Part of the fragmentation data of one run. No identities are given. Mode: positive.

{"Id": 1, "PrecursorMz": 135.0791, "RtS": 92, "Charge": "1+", "msms": [[56.038, 3], [83.025, 3], [84.032, 11], [93.045, 94], [94.053, 95], [95.061, 3], [108.068, 2], [135.079, 100]]}

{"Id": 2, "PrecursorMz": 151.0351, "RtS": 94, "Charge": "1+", "msms": [[87.994, 4], [100.025, 11], [101.025, 35], [105.004, 11], [106.004, 28], [107.960, 26], [118.035, 9], [119.036, 29], [123.014, 5], [124.015, 14], [128.019, 21], [129.020, 100], [146.030, 9], [147.031, 42]]}

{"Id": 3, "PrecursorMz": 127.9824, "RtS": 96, "msms": [[68.983, 6], [82.015, 6], [82.066, 3], [86.956, 25], [86.965, 13], [86.993, 21], [100.025, 90], [104.967, 8], [104.975, 7], [105.004, 100], [110.009, 4], [118.035, 77], [122.977, 5], [123.014, 37]]}

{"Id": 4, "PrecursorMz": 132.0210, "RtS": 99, "msms": [[58.999, 3], [72.082, 2], [77.009, 5], [82.014, 5], [84.082, 10], [84.960, 2], [86.061, 3], [86.097, 3], [95.019, 2], [100.025, 100], [103.911, 2], [105.004, 2], [118.035, 87], [128.020, 2]]}

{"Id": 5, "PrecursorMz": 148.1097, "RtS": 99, "msms": [[71.069, 2], [84.081, 32], [85.085, 100], [130.029, 4], [130.086, 3], [131.090, 58]]}

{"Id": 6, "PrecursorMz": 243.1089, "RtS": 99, "msms": [[84.960, 27], [102.971, 11], [110.072, 8], [120.981, 10], [163.995, 3], [190.989, 4], [191.990, 17], [201.974, 6], [216.900, 3], [218.984, 11], [219.985, 100], [234.911, 3], [236.960, 4], [237.962, 5]]}

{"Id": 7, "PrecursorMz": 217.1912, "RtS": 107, "msms": [[80.949, 100], [90.977, 29], [120.003, 4], [158.117, 11]]}

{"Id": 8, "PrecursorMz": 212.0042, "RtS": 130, "msms": [[73.029, 4], [74.007, 3], [92.027, 4], [95.061, 4], [110.072, 100], [120.012, 6], [125.071, 3], [148.977, 2], [156.077, 62], [166.097, 27], [177.177, 3], [194.067, 3], [194.093, 7], [195.076, 13]]}

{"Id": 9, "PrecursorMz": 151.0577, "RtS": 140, "msms": [[56.050, 50], [57.054, 58], [61.012, 27], [62.011, 6], [62.015, 14], [74.061, 5], [75.064, 4], [88.030, 8], [102.055, 12], [103.059, 27], [104.053, 31], [105.057, 100], [133.032, 7], [134.035, 87]]}

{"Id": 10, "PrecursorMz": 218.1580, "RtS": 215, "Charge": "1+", "msms": [[70.066, 7], [72.082, 100], [73.085, 61], [99.927, 6], [170.846, 7], [218.158, 13]]}

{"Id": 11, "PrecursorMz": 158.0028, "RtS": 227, "msms": [[75.882, 3], [76.982, 3], [80.898, 3], [97.008, 38], [106.992, 14], [107.067, 3], [125.003, 100], [131.852, 4], [148.893, 3], [152.997, 3]]}

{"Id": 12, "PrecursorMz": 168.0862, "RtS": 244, "msms": [[103.055, 3], [105.061, 3], [120.081, 100], [121.084, 26], [122.088, 82], [133.055, 5]]}

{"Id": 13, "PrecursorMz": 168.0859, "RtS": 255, "msms": [[103.054, 4], [105.061, 2], [120.081, 100], [121.084, 25], [122.088, 80], [133.055, 4], [151.066, 3]]}

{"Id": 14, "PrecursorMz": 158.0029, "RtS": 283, "msms": [[55.019, 4], [80.008, 3], [97.008, 45], [100.914, 5], [106.992, 15], [125.003, 100]]}

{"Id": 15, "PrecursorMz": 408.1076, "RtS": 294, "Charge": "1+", "msms": [[90.918, 3], [90.948, 5], [125.962, 4], [134.974, 9], [136.952, 4], [151.976, 4], [180.008, 20], [189.991, 21], [203.971, 5], [208.003, 100], [232.003, 36], [250.013, 16], [290.044, 25], [396.997, 4]]}

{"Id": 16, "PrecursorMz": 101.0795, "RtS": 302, "msms": [[53.040, 3], [55.055, 100], [59.050, 34], [83.050, 21], [101.079, 8]]}

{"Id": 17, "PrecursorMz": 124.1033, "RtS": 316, "msms": [[55.935, 4], [72.938, 3], [90.948, 3], [93.921, 2], [96.045, 5], [106.074, 6], [107.077, 100], [113.945, 2]]}

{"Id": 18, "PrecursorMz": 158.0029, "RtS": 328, "msms": [[97.008, 36], [98.069, 4], [101.021, 3], [103.060, 4], [106.992, 19], [121.069, 3], [125.003, 100], [140.042, 4]]}

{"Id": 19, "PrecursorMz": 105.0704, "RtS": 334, "msms": [[79.055, 16], [95.050, 7], [103.055, 13], [105.070, 100]]}

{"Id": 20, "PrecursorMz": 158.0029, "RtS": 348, "msms": [[75.881, 3], [97.008, 36], [106.992, 18], [125.003, 100], [130.065, 9], [140.130, 3]]}

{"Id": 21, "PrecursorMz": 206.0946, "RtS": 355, "msms": [[118.066, 2], [119.069, 6], [133.084, 4], [145.084, 11], [146.060, 15], [147.063, 50], [160.095, 8], [171.063, 4], [188.071, 3], [189.074, 100]]}

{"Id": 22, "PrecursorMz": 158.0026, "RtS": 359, "msms": [[97.008, 34], [100.113, 4], [106.992, 18], [125.003, 100], [130.065, 40], [142.040, 3]]}

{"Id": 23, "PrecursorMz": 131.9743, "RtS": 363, "msms": [[62.930, 3], [69.071, 3], [72.081, 2], [86.060, 2], [86.097, 100], [90.904, 13], [90.948, 3], [99.004, 3], [108.958, 3], [113.965, 2], [121.966, 3], [122.019, 4], [126.925, 3], [131.974, 3]]}

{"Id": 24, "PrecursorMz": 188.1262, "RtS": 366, "msms": [[118.065, 27], [142.065, 2], [143.073, 4], [144.081, 19], [146.060, 100], [170.060, 7], [188.126, 10]]}

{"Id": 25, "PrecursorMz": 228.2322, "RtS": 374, "msms": [[60.933, 6], [75.882, 7], [82.065, 12], [182.137, 42], [228.233, 100]]}

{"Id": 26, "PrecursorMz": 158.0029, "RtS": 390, "msms": [[58.066, 3], [97.008, 35], [106.992, 18], [110.115, 3], [113.060, 3], [125.003, 100], [135.154, 3], [152.014, 3]]}

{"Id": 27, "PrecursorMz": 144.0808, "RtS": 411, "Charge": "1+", "msms": [[55.935, 100], [90.948, 84], [92.011, 42], [107.050, 69], [108.958, 69], [113.917, 38], [118.065, 74], [118.968, 69]]}

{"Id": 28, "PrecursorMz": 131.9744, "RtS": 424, "msms": [[62.930, 6], [72.938, 4], [86.097, 100], [90.904, 19], [90.948, 5], [99.004, 4], [108.915, 3], [108.959, 4], [121.966, 6], [122.020, 11], [122.127, 3], [125.961, 3], [126.925, 4], [131.974, 4]]}

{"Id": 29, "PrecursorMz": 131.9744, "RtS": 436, "msms": [[62.930, 3], [72.045, 3], [72.938, 3], [75.880, 4], [86.097, 100], [90.904, 15], [92.013, 3], [97.010, 6], [98.008, 4], [99.004, 6], [121.966, 5], [122.019, 12], [125.961, 4], [126.925, 6]]}

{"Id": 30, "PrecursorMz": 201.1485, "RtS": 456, "msms": [[55.935, 34], [57.034, 12], [57.071, 35], [72.938, 47], [90.948, 63], [108.959, 27], [113.964, 100], [113.976, 28], [123.946, 14], [131.974, 98], [131.987, 48], [177.992, 19], [196.003, 33], [201.149, 23]]}

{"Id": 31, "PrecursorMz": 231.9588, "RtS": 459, "msms": [[74.024, 6], [75.919, 6], [76.940, 5], [88.040, 46], [89.048, 22], [96.940, 4], [106.986, 15], [142.911, 12], [151.984, 15], [152.991, 100], [212.797, 5]]}

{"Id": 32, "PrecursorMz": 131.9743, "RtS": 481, "msms": [[86.097, 100], [88.005, 3], [90.904, 15], [97.010, 11], [98.008, 5], [108.915, 4], [108.959, 4], [113.964, 3], [115.964, 4], [121.967, 4], [122.020, 5], [126.925, 5], [126.962, 3], [131.974, 3]]}

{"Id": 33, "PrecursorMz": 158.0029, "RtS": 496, "msms": [[59.988, 2], [97.008, 37], [106.992, 17], [123.948, 3], [125.003, 100], [128.157, 3]]}

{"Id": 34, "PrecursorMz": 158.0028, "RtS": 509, "msms": [[66.018, 3], [97.008, 33], [106.992, 22], [125.003, 100], [155.879, 3], [158.002, 3]]}

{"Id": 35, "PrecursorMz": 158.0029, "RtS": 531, "msms": [[67.023, 2], [78.998, 3], [97.008, 34], [98.971, 2], [106.992, 12], [125.003, 100], [137.851, 2], [143.013, 5]]}

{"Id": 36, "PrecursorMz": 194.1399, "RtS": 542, "msms": [[52.038, 3], [57.915, 2], [58.066, 4], [75.879, 3], [135.044, 12], [149.060, 8], [167.968, 3], [188.925, 9], [194.140, 100]]}

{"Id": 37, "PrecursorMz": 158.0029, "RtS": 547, "msms": [[56.988, 2], [57.920, 2], [92.013, 3], [97.008, 30], [106.992, 12], [110.944, 3], [119.067, 3], [125.003, 100]]}

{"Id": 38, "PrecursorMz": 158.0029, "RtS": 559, "msms": [[79.009, 2], [92.012, 4], [97.008, 36], [106.992, 17], [125.003, 100]]}

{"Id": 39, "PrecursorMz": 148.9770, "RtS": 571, "msms": [[65.039, 21], [121.029, 100], [148.977, 21]]}

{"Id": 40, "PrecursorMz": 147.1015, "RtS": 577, "msms": [[59.050, 100], [64.928, 5], [65.026, 4], [84.082, 10], [123.964, 23], [124.015, 5], [130.086, 5]]}

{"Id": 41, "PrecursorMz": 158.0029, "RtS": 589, "msms": [[75.938, 3], [97.008, 33], [106.992, 19], [125.003, 100], [144.922, 3], [158.003, 3]]}

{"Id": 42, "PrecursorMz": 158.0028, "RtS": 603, "msms": [[58.916, 2], [66.091, 2], [68.985, 2], [74.925, 2], [92.011, 2], [97.008, 37], [106.992, 14], [125.003, 100], [130.065, 4]]}

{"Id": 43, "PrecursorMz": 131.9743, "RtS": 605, "msms": [[55.935, 3], [58.909, 3], [62.930, 4], [75.883, 4], [77.096, 3], [86.097, 100], [90.904, 29], [92.012, 6], [97.010, 5], [121.967, 8], [122.019, 8], [126.925, 8]]}

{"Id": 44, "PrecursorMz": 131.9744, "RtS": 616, "msms": [[60.045, 5], [62.930, 6], [86.097, 100], [88.005, 7], [90.904, 24], [92.012, 7], [97.010, 12], [98.008, 5], [99.004, 5], [108.914, 6], [121.967, 6], [122.020, 10], [125.961, 6], [126.924, 11]]}

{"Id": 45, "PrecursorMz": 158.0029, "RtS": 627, "msms": [[56.043, 3], [69.897, 3], [81.049, 3], [86.097, 3], [92.013, 5], [97.008, 34], [106.992, 16], [125.003, 100], [125.942, 3], [153.091, 3]]}

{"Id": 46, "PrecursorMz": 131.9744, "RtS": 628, "msms": [[62.930, 4], [69.071, 6], [72.938, 4], [86.097, 100], [90.904, 25], [90.948, 5], [92.010, 6], [97.010, 8], [99.004, 6], [108.914, 9], [115.123, 4], [122.019, 12], [126.925, 8]]}

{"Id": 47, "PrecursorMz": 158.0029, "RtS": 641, "msms": [[73.998, 3], [75.886, 3], [97.008, 43], [106.992, 17], [125.003, 100], [150.199, 3]]}

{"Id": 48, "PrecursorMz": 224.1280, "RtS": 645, "msms": [[75.883, 27], [83.030, 27], [93.071, 50], [121.065, 43], [132.959, 50], [155.975, 68], [165.055, 100], [177.957, 50], [200.973, 61]]}

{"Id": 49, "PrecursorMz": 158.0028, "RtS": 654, "msms": [[78.998, 5], [97.008, 34], [106.992, 18], [113.980, 3], [125.003, 100]]}

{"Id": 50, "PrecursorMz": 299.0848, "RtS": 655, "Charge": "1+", "msms": [[56.955, 3], [141.953, 5], [189.999, 4], [213.048, 16], [222.115, 5], [255.094, 65], [299.084, 100]]}

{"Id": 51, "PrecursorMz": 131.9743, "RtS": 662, "msms": [[62.930, 5], [86.097, 100], [88.005, 5], [90.904, 29], [92.012, 7], [97.010, 22], [98.007, 6], [99.004, 7], [108.914, 6], [115.965, 5], [121.966, 10], [122.019, 12], [125.962, 6], [126.925, 9]]}

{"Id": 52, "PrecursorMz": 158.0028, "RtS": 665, "msms": [[75.901, 2], [97.008, 33], [106.992, 13], [125.003, 100], [138.890, 3], [152.998, 3]]}

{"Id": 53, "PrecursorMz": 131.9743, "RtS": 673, "msms": [[62.930, 6], [74.890, 4], [75.903, 4], [86.097, 100], [90.904, 39], [90.949, 4], [92.011, 8], [97.010, 11], [98.008, 7], [108.914, 5], [121.966, 9], [122.020, 17], [125.961, 5], [126.925, 13]]}

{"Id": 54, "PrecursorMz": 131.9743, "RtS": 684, "msms": [[62.930, 5], [86.097, 100], [90.904, 27], [90.948, 4], [97.010, 13], [98.008, 6], [99.003, 6], [106.015, 4], [108.914, 6], [113.964, 4], [121.966, 7], [122.020, 15], [126.925, 9], [126.962, 4]]}

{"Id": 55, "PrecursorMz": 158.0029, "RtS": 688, "msms": [[58.911, 2], [92.011, 3], [97.008, 36], [106.992, 17], [125.003, 100]]}

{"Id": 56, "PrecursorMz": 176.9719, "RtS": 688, "msms": [[89.039, 8], [117.034, 39], [134.036, 3], [135.044, 6], [145.028, 100], [146.961, 3], [149.060, 21], [163.039, 5]]}

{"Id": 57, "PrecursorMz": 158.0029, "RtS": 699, "msms": [[68.977, 2], [75.882, 3], [97.008, 31], [106.992, 15], [125.003, 100], [129.102, 3]]}

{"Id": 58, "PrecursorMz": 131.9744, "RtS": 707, "msms": [[62.930, 10], [72.082, 6], [86.097, 100], [88.005, 16], [90.904, 31], [92.011, 7], [97.010, 40], [98.008, 9], [99.004, 15], [106.015, 5], [108.914, 6], [121.966, 7], [122.020, 29], [126.925, 7]]}

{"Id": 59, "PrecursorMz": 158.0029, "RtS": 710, "msms": [[78.998, 3], [97.008, 28], [100.139, 2], [106.992, 16], [125.003, 100], [139.067, 3]]}

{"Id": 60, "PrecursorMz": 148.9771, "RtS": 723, "msms": [[52.936, 14], [100.854, 16], [121.029, 100], [122.114, 15], [133.972, 16], [144.117, 15]]}

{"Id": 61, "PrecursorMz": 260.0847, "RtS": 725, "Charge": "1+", "msms": [[60.075, 5], [75.881, 6], [86.097, 6], [87.075, 15], [129.033, 8], [178.115, 8], [179.123, 99], [213.084, 100], [214.092, 13], [216.084, 17], [260.085, 23]]}

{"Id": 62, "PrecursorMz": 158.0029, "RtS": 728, "msms": [[58.003, 3], [61.979, 2], [75.920, 3], [92.010, 4], [97.008, 36], [106.993, 17], [125.003, 100]]}

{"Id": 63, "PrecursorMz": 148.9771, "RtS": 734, "msms": [[65.039, 20], [75.921, 11], [91.943, 12], [107.048, 12], [118.025, 13], [121.029, 100], [132.974, 10]]}

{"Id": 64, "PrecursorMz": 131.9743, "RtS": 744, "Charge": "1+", "msms": [[62.930, 10], [69.071, 8], [86.097, 100], [90.904, 28], [90.948, 5], [97.010, 5], [99.004, 15], [121.966, 9], [122.019, 27], [126.924, 9]]}

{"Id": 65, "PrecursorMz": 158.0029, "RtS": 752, "msms": [[73.876, 3], [78.998, 2], [97.008, 33], [106.993, 14], [125.003, 100]]}

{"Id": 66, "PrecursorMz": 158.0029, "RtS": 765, "msms": [[55.893, 2], [75.883, 2], [92.012, 3], [97.008, 29], [106.992, 14], [125.003, 100]]}

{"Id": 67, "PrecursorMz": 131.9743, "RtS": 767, "msms": [[62.930, 10], [86.097, 100], [90.904, 36], [97.010, 10], [99.003, 14], [108.914, 7], [113.964, 5], [121.966, 10], [122.019, 17], [126.924, 9], [131.974, 5]]}

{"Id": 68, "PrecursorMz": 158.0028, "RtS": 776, "msms": [[80.988, 2], [97.008, 30], [106.993, 14], [125.003, 100]]}

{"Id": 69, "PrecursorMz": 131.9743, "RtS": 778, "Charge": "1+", "msms": [[62.930, 8], [86.097, 100], [90.904, 33], [90.948, 8], [97.010, 11], [98.008, 6], [99.003, 5], [108.915, 8], [121.966, 7], [122.020, 13], [126.925, 11]]}

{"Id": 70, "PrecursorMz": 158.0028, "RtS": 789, "msms": [[97.008, 32], [106.992, 21], [125.003, 100], [140.102, 3], [149.914, 3]]}

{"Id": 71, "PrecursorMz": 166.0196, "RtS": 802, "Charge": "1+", "msms": [[60.948, 6], [92.011, 6], [120.081, 100], [142.967, 11], [166.019, 59]]}

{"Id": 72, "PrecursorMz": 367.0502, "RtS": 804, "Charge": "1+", "msms": [[91.055, 28], [113.965, 8], [129.057, 6], [165.000, 100], [166.979, 9], [183.011, 11], [198.970, 7], [206.027, 8], [232.006, 5], [238.044, 82], [250.016, 26], [282.034, 6], [300.043, 6], [325.921, 5]]}

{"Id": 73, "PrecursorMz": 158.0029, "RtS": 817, "msms": [[53.079, 3], [64.073, 2], [67.928, 2], [75.902, 3], [97.008, 32], [106.992, 16], [125.003, 100], [130.065, 4]]}

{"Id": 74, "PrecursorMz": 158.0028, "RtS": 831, "msms": [[69.071, 7], [70.074, 3], [75.881, 4], [78.998, 3], [96.089, 3], [97.008, 34], [98.069, 3], [98.105, 4], [106.992, 15], [122.105, 4], [125.003, 100], [140.115, 5], [158.002, 3]]}

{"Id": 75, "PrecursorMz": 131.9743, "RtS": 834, "msms": [[62.930, 14], [65.046, 5], [72.938, 5], [78.988, 6], [86.097, 100], [87.934, 5], [88.005, 8], [90.904, 44], [92.010, 9], [99.004, 8], [121.966, 13], [122.019, 15], [123.886, 6], [126.925, 7]]}

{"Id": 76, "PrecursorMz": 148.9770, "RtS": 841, "msms": [[65.039, 11], [93.033, 17], [121.029, 100], [141.816, 15], [148.977, 15]]}

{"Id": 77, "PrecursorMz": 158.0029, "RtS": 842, "msms": [[96.020, 3], [97.008, 31], [106.992, 18], [125.003, 100]]}

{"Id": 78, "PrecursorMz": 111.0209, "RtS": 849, "msms": [[55.055, 8], [78.995, 61], [82.990, 8], [88.005, 33], [97.010, 92], [106.015, 20], [111.021, 100]]}

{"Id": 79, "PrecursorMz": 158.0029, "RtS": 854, "msms": [[75.920, 3], [92.010, 5], [97.008, 31], [106.992, 17], [125.003, 100]]}

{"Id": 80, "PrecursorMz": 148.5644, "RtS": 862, "msms": [[65.039, 7], [87.092, 100], [121.028, 35], [130.029, 12]]}

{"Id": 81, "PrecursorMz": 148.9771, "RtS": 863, "msms": [[79.917, 12], [87.092, 100], [88.095, 16], [92.011, 18], [121.029, 85], [121.040, 20], [128.093, 13]]}

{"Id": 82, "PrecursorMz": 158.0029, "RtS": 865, "msms": [[75.880, 3], [97.008, 28], [106.992, 19], [125.003, 100], [142.152, 3]]}

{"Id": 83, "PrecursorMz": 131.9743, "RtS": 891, "msms": [[62.930, 12], [75.882, 8], [86.097, 100], [90.904, 44], [98.008, 8], [99.004, 13], [108.914, 11], [121.966, 18], [122.019, 21], [125.961, 6], [126.925, 11]]}

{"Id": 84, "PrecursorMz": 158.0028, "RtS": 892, "msms": [[78.998, 2], [97.008, 36], [106.992, 14], [125.003, 100]]}

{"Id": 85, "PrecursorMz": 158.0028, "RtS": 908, "msms": [[75.882, 4], [97.008, 35], [98.129, 3], [106.992, 15], [125.003, 100], [158.003, 4]]}

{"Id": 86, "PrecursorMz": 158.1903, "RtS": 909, "msms": [[55.935, 6], [57.071, 5], [71.029, 3], [75.881, 4], [85.039, 3], [97.008, 30], [106.992, 15], [115.070, 3], [125.003, 100], [158.190, 92]]}

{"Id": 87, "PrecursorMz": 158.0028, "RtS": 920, "msms": [[57.071, 10], [60.978, 2], [70.059, 2], [71.086, 10], [97.008, 27], [106.992, 14], [125.003, 100]]}

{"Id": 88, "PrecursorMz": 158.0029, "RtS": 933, "msms": [[97.008, 34], [106.993, 19], [125.003, 100]]}

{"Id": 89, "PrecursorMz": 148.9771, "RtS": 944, "msms": [[61.039, 11], [65.040, 18], [75.883, 16], [111.045, 22], [121.029, 100], [121.039, 23], [131.032, 17]]}

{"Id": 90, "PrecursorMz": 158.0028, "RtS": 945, "msms": [[97.008, 30], [106.992, 17], [125.003, 100]]}

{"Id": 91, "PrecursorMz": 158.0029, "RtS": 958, "msms": [[78.998, 4], [97.008, 36], [106.992, 15], [125.003, 100]]}

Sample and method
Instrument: Q Exactive
Method: iterative inclusion list acquisition
Material: sewage sludge
Data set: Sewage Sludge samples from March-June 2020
